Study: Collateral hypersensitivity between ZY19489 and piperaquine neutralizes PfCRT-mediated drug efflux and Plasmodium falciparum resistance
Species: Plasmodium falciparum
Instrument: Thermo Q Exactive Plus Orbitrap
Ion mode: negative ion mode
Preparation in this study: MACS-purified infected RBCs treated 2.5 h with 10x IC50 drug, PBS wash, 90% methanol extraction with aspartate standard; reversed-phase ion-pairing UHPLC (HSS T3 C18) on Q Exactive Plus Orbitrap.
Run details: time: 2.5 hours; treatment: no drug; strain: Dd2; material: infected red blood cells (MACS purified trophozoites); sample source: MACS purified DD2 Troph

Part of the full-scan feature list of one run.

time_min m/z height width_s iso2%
7.80 253.101 2.9e5 16 -
7.80 272.155 2.0e5 18 -
7.80 362.167 1.8e5 16 -
7.80 94.925 1.7e5 30 -
7.80 117.019 1.6e5 11 -
7.80 418.230 1.3e5 17 -
7.80 209.059 1.1e5 19 -
7.80 116.035 1.0e5 23 -
7.80 146.867 1.0e5 9 -
7.81 255.098 2.9e5 16 -
7.81 233.078 2.6e5 6 -
7.82 164.072 7.7e4 38 -
7.83 125.001 2.6e5 4 -
7.83 420.227 1.6e5 17 -
7.83 126.998 1.1e5 4 -
7.84 119.035 5.7e5 7 -
7.84 130.087 3.4e5 60 -
7.84 203.067 2.5e5 5 -
7.84 201.802 2.1e5 7 -
7.84 155.002 1.5e5 104 -
7.84 193.816 1.1e5 5 -
7.84 422.224 8.2e4 17 -
7.85 252.881 7.0e4 7 -
7.86 149.043 2.1e5 4 -
7.86 181.072 1.7e5 130 -
7.86 179.056 1.6e5 4 -
7.86 318.226 1.0e5 4 -
7.86 207.048 9.9e4 4 -
7.86 194.987 8.2e4 3 -
7.87 134.031 6.1e5 4 10
7.87 173.026 4.4e5 4 -
7.87 114.024 4.1e5 4 -
7.87 190.053 3.5e5 4 17
7.87 161.023 1.8e5 5 -
7.87 332.241 1.4e5 4 -
7.87 269.024 1.3e5 4 -
7.87 201.038 1.3e5 3 -
7.87 225.037 1.1e5 2 -
7.87 203.037 9.3e4 27 -
7.87 172.030 9.1e4 4 -
7.87 233.045 8.6e4 3 -
7.87 160.027 8.5e4 5 -
7.87 182.029 7.3e4 4 -
7.88 178.038 4.0e5 4 -
7.88 133.031 3.7e5 4 -
7.88 268.983 2.7e5 7 -
7.88 180.033 2.3e5 5 -
7.88 146.983 2.0e5 5 -
7.88 189.058 1.8e5 4 -
7.88 183.025 1.7e5 4 -
7.88 205.030 1.3e5 7 -
7.88 116.072 1.3e5 67 -
7.88 343.020 7.7e4 6 -
7.88 132.035 7.4e4 4 -
7.88 159.028 7.4e4 4 -
7.88 202.038 7.1e4 5 -
7.88 224.040 7.0e4 5 -
7.89 228.965 1.4e5 11 -
7.89 204.034 9.7e4 6 -
7.89 290.965 7.0e4 10 -
7.91 94.981 1.2e5 4 -
7.92 199.038 5.8e5 5 -
7.92 123.007 1.1e5 24 -
7.92 165.018 7.0e4 5 -
7.95 164.012 3.2e5 5 -
7.95 166.009 1.2e5 4 -
7.97 126.020 2.7e5 5 -
7.99 131.010 9.9e4 29 -
8.00 111.004 1.7e5 40 -
8.02 129.015 9.5e4 53 -
8.02 165.018 7.4e4 65 -
8.02 174.021 7.2e4 38 -
8.03 325.116 1.3e5 6 -
8.03 110.008 8.5e4 35 -
8.04 157.007 9.9e4 39 -
8.06 156.011 7.0e4 38 -
8.07 163.061 3.6e5 128 -
8.07 223.082 1.2e5 127 -
8.07 175.017 9.6e4 37 -
8.07 85.008 8.8e4 28 -
8.07 108.012 7.4e4 74 -
8.12 155.011 4.7e5 42 -
8.12 154.015 3.3e5 54 -
8.12 211.074 1.1e5 33 -
8.13 105.019 2.1e5 55 -
8.14 116.973 1.4e5 38 -
8.14 153.018 8.4e4 62 -
8.14 146.027 8.3e4 107 -
8.14 287.052 7.9e4 6 -
8.14 133.009 7.7e4 78 -
8.19 152.019 6.6e5 78 -
8.19 176.037 4.4e5 97 -
8.19 151.023 1.7e5 80 -
8.21 173.026 1.7e5 69 -
8.21 159.011 1.4e5 84 -
8.21 195.043 7.5e4 40 -
8.22 109.009 1.6e5 69 -
8.22 290.044 1.1e5 8 -
8.22 205.053 8.2e4 78 -
8.22 167.031 7.6e4 52 -
